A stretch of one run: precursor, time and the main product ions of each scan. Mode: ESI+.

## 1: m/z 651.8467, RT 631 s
main peaks [over 15%]: 158.963, 175.952, 200.955, 226.952, 244.977, 265.974, 294.938, 311.926, 396.888, 409.149. other peaks [up to 15%]: 90.976, 129.989, 190.903, 216.924, 227.959, 235.991, 242.926, 243.938, 256.957, 399.883, 401.952, 468.877, 472.888, 493.103, 503.038, 509.756, 620.409, 649.285.

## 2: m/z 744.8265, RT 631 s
main peaks [over 15%]: 175.953, 184.076, 200.951, 226.952, 227.956, 249.154, 265.966, 270.981, 294.937, 336.928, 348.149, 362.934, 401.931, 404.914, 449.927, 469.927, 470.914, 472.904, 514.884, 540.898, 541.904, 583.867, 608.892, 610.925, 634.872, 673.887, 675.380, 720.837.

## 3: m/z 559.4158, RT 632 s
main peaks [over 15%]: 90.982, 135.038, 141.958, 158.965, 159.964, 174.935, 192.148, 200.950, 216.920, 218.923, 226.950, 227.953, 230.928, 265.958, 269.158, 277.976, 284.027, 288.884, 294.950, 295.942, 319.048, 330.843, 354.899, 366.908, 475.130, 501.479, 553.562, 556.455.

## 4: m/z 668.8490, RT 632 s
main peaks [over 15%]: 226.952, 267.079, 276.922, 277.167, 294.931, 295.953, 307.104, 362.926, 379.012, 430.917, 463.884, 498.897, 499.902, 635.878, 666.422. other peaks [up to 15%]: 175.025, 181.076, 227.952, 273.176, 326.891, 332.902, 396.973, 397.278, 465.192, 533.087, 599.508, 605.379, 665.379.

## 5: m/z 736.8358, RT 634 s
main peaks [over 15%]: 226.949, 242.925, 294.937, 362.924, 404.917, 430.905, 453.843, 463.878, 464.904, 635.880. other peaks [up to 15%]: 158.965, 237.138, 413.241, 432.921, 434.388, 447.889, 465.237, 498.900, 555.021, 566.876, 611.350, 627.851, 634.886, 702.862, 709.106, 724.252, 733.575, 734.470.

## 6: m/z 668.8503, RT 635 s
main peaks [over 15%]: 158.961, 226.950, 336.938, 362.928, 393.290, 394.892, 430.911, 431.906, 462.863, 498.903, 557.871, 566.901, 601.280, 634.868, 636.377. other peaks [up to 15%]: 177.086, 227.955, 301.202, 308.265, 311.920, 446.891, 486.952, 530.867, 591.889, 623.376, 625.320, 665.464, 666.408.

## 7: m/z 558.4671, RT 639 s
main peaks [over 15%]: 90.976, 105.077, 123.039, 148.949, 158.963, 164.146, 165.127, 174.948, 200.955, 209.944, 216.921, 217.080, 219.087, 226.953, 227.955, 240.942, 279.132, 285.075, 289.141, 292.154, 304.254, 305.102, 326.909, 357.155, 415.255, 480.834, 489.249, 499.422.

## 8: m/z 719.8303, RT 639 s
main peaks [over 15%]: 158.968, 226.950, 227.959, 242.930, 243.939, 294.939, 311.005, 311.931, 361.286, 379.917, 446.920, 498.913, 566.894. other peaks [up to 15%]: 184.072, 216.921, 244.915, 254.980, 265.966, 310.932, 362.922, 401.932, 403.294, 430.834, 430.904, 447.911, 530.865, 574.623, 576.504.

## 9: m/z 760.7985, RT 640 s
main peaks [over 15%]: 158.963, 226.951, 352.899, 362.933, 430.911, 436.342, 494.564, 540.893, 558.484, 559.492, 590.300, 757.569, 758.747. other peaks [up to 15%]: 216.925, 227.962, 229.742, 294.947, 336.927, 338.931, 404.919, 412.984, 419.965, 420.798, 421.908, 437.881, 472.898, 566.890, 571.869.

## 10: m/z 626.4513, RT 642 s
main peaks [over 15%]: 200.948, 216.923, 226.951, 558.487, 559.487. other peaks [up to 15%]: 135.003, 218.920, 227.751, 268.964, 287.202, 291.148, 306.904, 306.932, 352.892, 379.922, 392.918, 401.944, 416.817, 429.269, 447.898, 480.850, 481.143, 495.258, 558.304, 560.484, 561.530, 568.470, 624.605.

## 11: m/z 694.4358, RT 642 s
main peaks [over 15%]: 158.962, 200.955, 216.922, 226.948, 267.000, 270.871, 287.084, 287.904, 294.939, 349.937, 558.489, 559.497, 560.484, 606.813, 649.346, 692.455. other peaks [up to 15%]: 218.920, 227.962, 255.167, 282.951, 295.938, 336.924, 341.007, 420.891, 447.885, 535.381, 540.884, 694.442.

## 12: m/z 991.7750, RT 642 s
main peaks [over 15%]: 158.963, 226.953, 265.959, 362.933, 430.917, 446.888, 472.910, 504.857, 558.492, 560.507, 650.857, 651.857, 676.854, 828.872. other peaks [up to 15%]: 165.050, 221.153, 242.923, 311.664, 378.907, 488.852, 498.896, 514.855, 515.891, 566.907, 579.910, 582.870, 603.909, 618.844.

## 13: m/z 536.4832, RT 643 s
main peaks [over 15%]: 94.063, 95.085, 129.986, 158.964, 200.949, 219.203, 226.946, 227.954, 250.248, 256.265, 262.249, 263.248, 265.960, 280.257, 281.298, 495.295. other peaks [up to 15%]: 105.068, 151.142, 193.207, 197.975, 251.261, 283.140, 294.948, 352.146, 389.267, 423.239, 466.296, 474.315.

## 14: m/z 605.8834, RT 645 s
main peaks [over 15%]: 129.984, 130.991, 158.967, 200.952, 226.950, 227.958, 233.080, 237.108, 250.163, 265.959, 294.944, 336.930, 383.223, 399.215, 439.261, 441.270, 492.347, 590.660, 602.565, 603.440. other peaks [up to 15%]: 196.054, 216.915, 239.156, 267.068, 377.262, 390.991, 451.206, 490.318.

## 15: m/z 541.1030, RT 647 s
main peaks [over 15%]: 158.963, 200.952, 226.950. other peaks [up to 15%]: 129.991, 132.986, 134.998, 159.963, 195.094, 201.959, 227.961, 235.126, 243.947, 264.155, 268.954, 280.115, 293.096, 299.302, 301.147, 336.939, 339.164, 347.965, 380.946, 382.879, 406.965, 455.285, 533.323, 538.575, 539.337.

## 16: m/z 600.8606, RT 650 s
main peaks [over 15%]: 90.977, 158.965, 200.959, 216.917, 226.950, 227.962, 228.954, 245.101, 268.934, 294.937, 326.885, 336.925, 362.924, 394.884, 430.910, 434.890, 462.888, 495.363, 498.898, 533.378, 566.896, 567.894, 597.538, 597.586, 598.876, 599.232. other peaks [up to 15%]: 363.924, 487.145.

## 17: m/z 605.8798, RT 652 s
main peaks [over 15%]: 128.956, 129.988, 200.952, 226.952, 265.962, 267.969, 336.925, 592.847. other peaks [up to 15%]: 132.995, 174.955, 197.978, 227.949, 234.196, 268.948, 299.922, 312.863, 361.223, 363.929, 434.881, 441.271, 442.333, 442.936, 443.258, 444.915, 469.932, 476.778, 502.850, 603.507.

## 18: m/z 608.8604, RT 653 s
main peaks [over 15%]: 200.950, 226.950, 336.924, 362.917, 404.912. other peaks [up to 15%]: 158.963, 239.122, 242.922, 265.959, 266.968, 268.942, 294.932, 302.980, 336.984, 337.928, 354.901, 362.938, 393.296, 402.917, 402.945, 428.959, 441.267, 446.912, 466.845, 498.919, 571.871, 582.894, 605.450.

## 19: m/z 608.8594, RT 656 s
main peaks [over 15%]: 151.133, 158.964, 200.953, 226.952, 230.934, 243.935, 265.964, 268.940, 294.939, 336.929, 338.967, 340.232, 362.928, 363.165, 393.316, 401.935, 403.014, 404.915, 430.912, 443.932, 447.909, 469.925, 495.572, 511.915, 517.165, 605.814, 606.480, 607.330.

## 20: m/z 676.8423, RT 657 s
main peaks [over 15%]: 200.949, 226.955, 243.941, 265.959, 268.945, 270.975, 294.945, 295.948, 333.940, 336.926, 337.926, 362.922, 363.035, 363.934, 375.930, 404.918, 406.983, 430.908, 453.161, 472.901, 474.941, 498.899, 515.901, 566.884, 583.866, 609.483, 634.828, 642.926.

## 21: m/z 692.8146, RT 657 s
main peaks [over 15%]: 158.964, 200.951, 207.101, 226.951, 265.964, 276.924, 336.929, 352.903, 496.822. other peaks [up to 15%]: 216.921, 218.922, 227.959, 228.958, 244.931, 256.055, 270.974, 295.948, 360.884, 362.926, 379.914, 404.908, 421.906, 461.131, 463.240, 472.906, 481.322, 612.868, 665.552.

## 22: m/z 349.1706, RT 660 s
main peaks [over 15%]: 127.150, 158.966, 217.928, 232.064, 347.169, 347.244.

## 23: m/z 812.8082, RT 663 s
main peaks [over 15%]: 150.127, 151.138, 226.949, 227.959, 243.936, 336.930, 362.922, 401.936, 404.907, 408.301, 430.911, 472.909, 474.945, 540.896, 605.904, 608.877, 676.871, 808.642. other peaks [up to 15%]: 216.918, 228.952, 244.915, 362.273, 373.157, 446.884, 473.890, 594.028, 809.612, 810.646.

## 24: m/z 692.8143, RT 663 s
main peaks [over 15%]: 158.965, 200.951, 216.921, 226.951, 272.906, 336.928, 352.253, 352.989, 362.931, 377.932, 394.296, 430.909, 472.946, 474.349, 502.887, 542.496, 607.446, 634.874, 636.856, 682.811, 689.150, 690.592. other peaks [up to 15%]: 227.950, 282.981, 355.904, 423.144, 472.889, 473.903.

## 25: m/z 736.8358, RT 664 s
main peaks [over 15%]: 158.963, 226.951, 294.935, 337.927, 362.931, 430.910, 468.885, 472.897, 498.898, 499.927, 529.910, 566.899, 598.857, 634.885, 638.845, 665.460, 667.545, 702.851, 708.810, 734.438, 734.837. other peaks [up to 15%]: 200.950, 328.918, 404.909, 447.904, 462.888, 558.854, 696.355.

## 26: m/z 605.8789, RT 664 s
main peaks [over 15%]: 106.945, 129.991, 132.989, 135.005, 158.962, 197.973, 200.951, 201.965, 217.017, 226.950, 230.070, 249.122, 255.927, 265.964, 266.963, 268.938, 310.948, 321.194, 336.930, 362.913, 366.896, 394.283, 400.910, 408.244, 469.407, 471.167, 561.341, 603.415.

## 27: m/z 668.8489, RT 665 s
main peaks [over 15%]: 135.001, 158.961, 169.982, 216.927, 226.951, 227.955, 243.932, 270.982, 284.265, 294.934, 295.138, 329.952, 348.011, 362.925, 364.941, 394.877, 399.068, 430.910, 431.023, 463.035, 463.883, 498.903, 506.943, 566.887, 567.888, 634.887, 651.884, 665.438.

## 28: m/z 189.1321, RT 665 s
main peaks [over 15%]: 134.096, 145.091, 148.113, 149.120, 149.148. other peaks [up to 15%]: 72.074, 115.060, 119.975, 134.027, 134.901, 135.109, 150.117, 151.031, 151.128, 160.104, 172.093, 172.111, 174.117.

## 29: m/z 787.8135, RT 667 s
main peaks [over 15%]: 158.965, 177.079, 184.066, 197.969, 226.952, 243.942, 291.120, 294.936, 311.931, 333.254, 362.926, 363.251, 379.909, 430.913, 446.893, 447.893, 469.925, 472.882, 515.863, 515.910, 566.885, 598.907, 650.878, 731.493, 785.581. other peaks [up to 15%]: 311.004, 352.903, 580.888.

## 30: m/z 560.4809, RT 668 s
main peaks [over 15%]: 90.983, 158.962, 162.942, 200.950, 216.920, 217.945, 218.923, 226.950, 227.961, 231.918, 235.123, 240.963, 260.192, 261.149, 298.909, 336.929, 358.148, 386.154, 398.869, 457.352, 512.446, 523.853, 539.251, 541.425, 550.548, 553.775, 557.331, 557.462.

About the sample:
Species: Acropora yongei
Mass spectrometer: maXis
This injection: material: coral tissue extract; extract: 70% methanol; method: C18 UPLC, positive ESI, maXis Q-TOF
Study: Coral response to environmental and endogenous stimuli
